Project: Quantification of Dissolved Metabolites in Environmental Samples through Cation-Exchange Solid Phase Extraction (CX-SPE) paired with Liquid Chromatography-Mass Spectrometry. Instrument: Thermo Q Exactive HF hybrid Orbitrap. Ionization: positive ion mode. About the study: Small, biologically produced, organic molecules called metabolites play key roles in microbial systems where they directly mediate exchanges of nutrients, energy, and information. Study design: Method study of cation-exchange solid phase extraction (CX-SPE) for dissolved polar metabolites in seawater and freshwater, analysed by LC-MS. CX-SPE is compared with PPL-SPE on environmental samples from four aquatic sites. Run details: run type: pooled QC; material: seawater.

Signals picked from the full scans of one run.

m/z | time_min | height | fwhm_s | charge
112.087 | 6.94 | 1.7e6 | 201 | -
423.183 | 6.94 | 5.7e5 | 532 | -
109.077 | 6.94 | 4.2e5 | 165 | -
117.114 | 6.94 | 2.0e5 | 85 | -
182.104 | 6.96 | 1.7e5 | 15 | -
75.056 | 6.99 | 2.5e5 | 40 | -
412.390 | 7.00 | 4.2e5 | 4 | -
245.981 | 7.02 | 2.5e5 | 14 | 1
457.069 | 7.02 | 1.8e5 | 17 | -
60.045 | 7.05 | 4.7e5 | 93 | -
318.124 | 7.05 | 2.8e5 | 14 | 1
287.008 | 7.05 | 1.6e5 | 15 | -
144.102 | 7.07 | 1.8e6 | 18 | 1
132.102 | 7.07 | 7.3e5 | 15 | 1
118.123 | 7.07 | 2.9e5 | 22 | -
75.056 | 7.07 | 2.5e5 | 16 | -
96.064 | 7.07 | 2.0e5 | 167 | -
86.097 | 7.07 | 2.0e5 | 15 | -
125.082 | 7.11 | 3.0e5 | 6 | -
126.103 | 7.13 | 2.5e5 | 117 | -
412.390 | 7.13 | 2.3e5 | 4 | -
204.044 | 7.19 | 2.1e5 | 21 | -
62.061 | 7.22 | 1.9e5 | 91 | -
76.076 | 7.24 | 4.8e6 | 19 | 1
127.073 | 7.27 | 3.0e6 | 14 | 1
125.082 | 7.29 | 2.7e5 | 7 | -
330.060 | 7.29 | 2.3e5 | 29 | 1
384.110 | 7.29 | 1.8e5 | 20 | -
338.161 | 7.30 | 1.4e5 | 13 | 1
112.051 | 7.36 | 3.1e6 | 11 | 1
75.056 | 7.36 | 2.4e5 | 7 | -
170.104 | 7.36 | 2.3e5 | 11 | -
187.127 | 7.36 | 1.6e5 | 159 | -
117.049 | 7.38 | 1.3e6 | 11 | 1
60.045 | 7.39 | 5.5e5 | 13 | -
150.059 | 7.44 | 2.5e5 | 13 | -
132.102 | 7.49 | 5.8e5 | 15 | -
130.087 | 7.49 | 3.6e5 | 17 | 1
86.097 | 7.49 | 2.4e5 | 14 | -
172.116 | 7.49 | 1.7e5 | 252 | -
186.124 | 7.52 | 1.5e6 | 175 | -
133.099 | 7.52 | 2.3e5 | 12 | -
578.275 | 7.52 | 1.4e5 | 159 | -
171.113 | 7.53 | 1.9e6 | 571 | -
60.045 | 7.56 | 6.7e5 | 10 | -
368.099 | 7.56 | 4.6e5 | 227 | -
91.030 | 7.56 | 2.9e5 | 356 | -
165.988 | 7.61 | 1.7e5 | 15 | -
503.124 | 7.61 | 1.4e5 | 43 | -
181.012 | 7.63 | 8.9e7 | 16 | 1
179.005 | 7.63 | 7.6e6 | 16 | -
180.008 | 7.63 | 1.9e6 | 17 | -
239.065 | 7.63 | 1.2e6 | 16 | 1
62.061 | 7.64 | 2.3e5 | 39 | -
119.992 | 7.64 | 2.2e5 | 15 | -
100.113 | 7.64 | 2.0e5 | 117 | -
105.045 | 7.64 | 1.4e5 | 7 | -
60.045 | 7.66 | 6.8e5 | 7 | -
367.095 | 7.67 | 7.4e6 | 442 | -
213.124 | 7.67 | 6.9e5 | 213 | -
60.058 | 7.67 | 3.9e5 | 78 | -
125.083 | 7.67 | 2.7e5 | 23 | -
656.254 | 7.67 | 1.5e5 | 82 | -
339.622 | 7.70 | 2.1e5 | 77 | 2
447.160 | 7.70 | 1.5e5 | 79 | -
205.127 | 7.72 | 5.8e5 | 20 | 1
446.169 | 7.72 | 3.3e5 | 80 | -
204.123 | 7.77 | 5.9e6 | 20 | -
123.097 | 7.77 | 3.6e5 | 16 | -
123.103 | 7.77 | 1.6e5 | 14 | -
118.087 | 7.78 | 2.2e7 | 16 | 1
124.100 | 7.78 | 1.5e7 | 15 | -
176.140 | 7.78 | 1.0e6 | 16 | 1
182.153 | 7.78 | 6.9e5 | 15 | -
188.071 | 7.86 | 3.7e5 | 13 | 1
205.098 | 7.86 | 3.2e5 | 12 | 1
155.054 | 7.93 | 1.5e5 | 12 | -
62.061 | 7.94 | 2.2e5 | 12 | -
137.046 | 8.05 | 6.1e5 | 15 | -
291.070 | 8.08 | 2.3e5 | 15 | 1
130.159 | 8.12 | 3.8e5 | 56 | 1
230.049 | 8.13 | 2.9e5 | 15 | 1
231.134 | 8.13 | 2.4e5 | 191 | -
138.055 | 8.29 | 2.2e6 | 13 | 1
126.103 | 8.29 | 1.9e5 | 19 | -
88.076 | 8.34 | 2.2e5 | 5 | -
139.050 | 8.40 | 2.4e6 | 15 | 1
250.051 | 8.40 | 7.3e5 | 87 | -
461.140 | 8.40 | 1.4e5 | 78 | -
121.040 | 8.40 | 1.4e5 | 16 | -
445.166 | 8.41 | 2.1e6 | 78 | -
60.045 | 8.41 | 7.0e5 | 6 | -
140.038 | 8.49 | 3.5e5 | 11 | -
266.075 | 8.51 | 2.6e5 | 8 | 1
477.163 | 8.51 | 2.1e5 | 8 | 1
244.080 | 8.51 | 1.3e5 | 9 | -
60.045 | 8.52 | 7.6e5 | 8 | -
302.146 | 8.52 | 1.6e5 | 10 | -
244.093 | 8.54 | 4.0e5 | 12 | 1
112.051 | 8.56 | 1.0e6 | 13 | 1
104.071 | 8.59 | 2.1e6 | 14 | 1
148.097 | 8.59 | 2.2e5 | 15 | -
72.082 | 8.60 | 4.8e5 | 20 | 1
222.113 | 8.60 | 3.0e5 | 14 | 1
337.983 | 8.60 | 1.6e5 | 14 | -
197.040 | 8.63 | 1.6e6 | 9 | 1
117.114 | 8.63 | 7.6e5 | 11 | 1
335.986 | 8.63 | 1.8e5 | 14 | -
126.896 | 8.63 | 1.5e5 | 12 | -
124.898 | 8.63 | 1.4e5 | 12 | -
549.072 | 8.63 | 1.4e5 | 14 | 1
126.137 | 8.68 | 3.8e5 | 11 | 1
80.132 | 8.70 | 1.7e5 | 11 | -
152.057 | 8.74 | 1.1e6 | 11 | 1
155.054 | 8.74 | 1.0e6 | 10 | 1
177.036 | 8.76 | 2.7e5 | 9 | -
60.045 | 8.77 | 7.7e5 | 14 | -
174.039 | 8.77 | 3.2e5 | 9 | -
236.150 | 8.77 | 2.2e5 | 16 | 1
179.085 | 8.82 | 3.7e5 | 12 | -
333.170 | 8.82 | 1.6e5 | 12 | -
121.032 | 8.85 | 5.0e6 | 12 | 1
122.082 | 8.85 | 1.2e6 | 12 | 1
87.092 | 8.88 | 4.8e5 | 4 | -
111.092 | 8.88 | 4.8e5 | 4 | -
62.983 | 8.88 | 1.9e5 | 211 | -
160.097 | 8.90 | 1.1e7 | 13 | 1
212.033 | 8.90 | 1.8e5 | 40 | -
60.045 | 8.91 | 8.3e5 | 12 | -
218.150 | 8.91 | 7.5e5 | 13 | 1
446.169 | 8.91 | 3.5e5 | 39 | -
130.159 | 8.91 | 1.9e5 | 10 | -
295.129 | 8.98 | 4.6e5 | 15 | 1
461.140 | 9.06 | 1.6e5 | 38 | -
72.082 | 9.07 | 2.2e5 | 55 | -
95.025 | 9.07 | 2.0e5 | 18 | -
60.045 | 9.09 | 8.8e5 | 7 | -
113.035 | 9.09 | 1.5e5 | 9 | -
62.061 | 9.10 | 2.6e5 | 64 | -
198.124 | 9.10 | 1.7e5 | 21 | -
270.149 | 9.12 | 2.0e6 | 249 | -
183.966 | 9.12 | 1.8e5 | 14 | -
271.152 | 9.16 | 2.0e5 | 236 | -
224.128 | 9.21 | 1.7e6 | 13 | 1
182.082 | 9.21 | 4.0e5 | 11 | 1
136.076 | 9.21 | 1.4e5 | 12 | -
60.045 | 9.27 | 8.7e5 | 14 | -
234.077 | 9.29 | 6.4e6 | 127 | 1
445.166 | 9.29 | 2.1e6 | 39 | -
250.051 | 9.29 | 9.2e5 | 41 | 1
447.160 | 9.29 | 1.7e5 | 39 | -
128.954 | 9.31 | 3.4e5 | 41 | -
116.071 | 9.34 | 2.1e6 | 11 | 1
70.066 | 9.34 | 3.0e5 | 13 | -
130.159 | 9.35 | 1.9e5 | 61 | -
339.622 | 9.35 | 1.8e5 | 40 | -
194.118 | 9.37 | 1.5e6 | 15 | 1
123.115 | 9.37 | 1.2e6 | 11 | 1
211.106 | 9.37 | 3.5e5 | 8 | -
112.040 | 9.37 | 2.0e5 | 8 | -
189.124 | 9.38 | 1.3e6 | 11 | 1
122.109 | 9.38 | 3.2e5 | 11 | -
84.081 | 9.42 | 1.8e5 | 11 | -
306.081 | 9.43 | 1.3e5 | 14 | -
284.099 | 9.48 | 3.3e5 | 14 | 1
166.054 | 9.51 | 8.4e5 | 12 | -
152.057 | 9.51 | 3.5e5 | 14 | 1
245.186 | 9.51 | 2.7e5 | 12 | 1
292.036 | 9.53 | 4.5e5 | 23 | -
87.092 | 9.54 | 5.8e6 | 4 | -
111.092 | 9.54 | 3.6e6 | 4 | -
73.077 | 9.54 | 2.6e6 | 4 | -
97.077 | 9.54 | 1.8e6 | 4 | -
101.071 | 9.54 | 1.7e6 | 4 | -
181.012 | 9.54 | 1.3e6 | 4 | -
85.077 | 9.54 | 1.2e6 | 4 | -
98.072 | 9.54 | 9.2e5 | 4 | -
113.108 | 9.54 | 8.4e5 | 4 | -
126.103 | 9.54 | 6.4e5 | 4 | -
129.103 | 9.54 | 5.2e5 | 4 | -
110.072 | 9.54 | 4.5e5 | 4 | -
99.092 | 9.54 | 4.2e5 | 4 | -
115.087 | 9.54 | 3.6e5 | 4 | -
140.082 | 9.54 | 3.2e5 | 4 | -
160.097 | 9.54 | 2.9e5 | 4 | -
103.087 | 9.54 | 2.9e5 | 4 | -
154.098 | 9.54 | 2.9e5 | 4 | -
127.087 | 9.54 | 2.8e5 | 4 | -
136.087 | 9.54 | 2.5e5 | 4 | -
102.067 | 9.54 | 2.4e5 | 6 | -
165.114 | 9.54 | 2.3e5 | 4 | -
122.072 | 9.54 | 2.1e5 | 4 | -
150.103 | 9.54 | 2.1e5 | 6 | -
138.103 | 9.54 | 2.0e5 | 4 | -
151.098 | 9.54 | 2.0e5 | 4 | -
124.100 | 9.54 | 1.9e5 | 5 | -
100.087 | 9.54 | 1.9e5 | 4 | -
163.098 | 9.54 | 1.8e5 | 4 | -
168.113 | 9.54 | 1.8e5 | 4 | -
139.098 | 9.54 | 1.7e5 | 5 | -
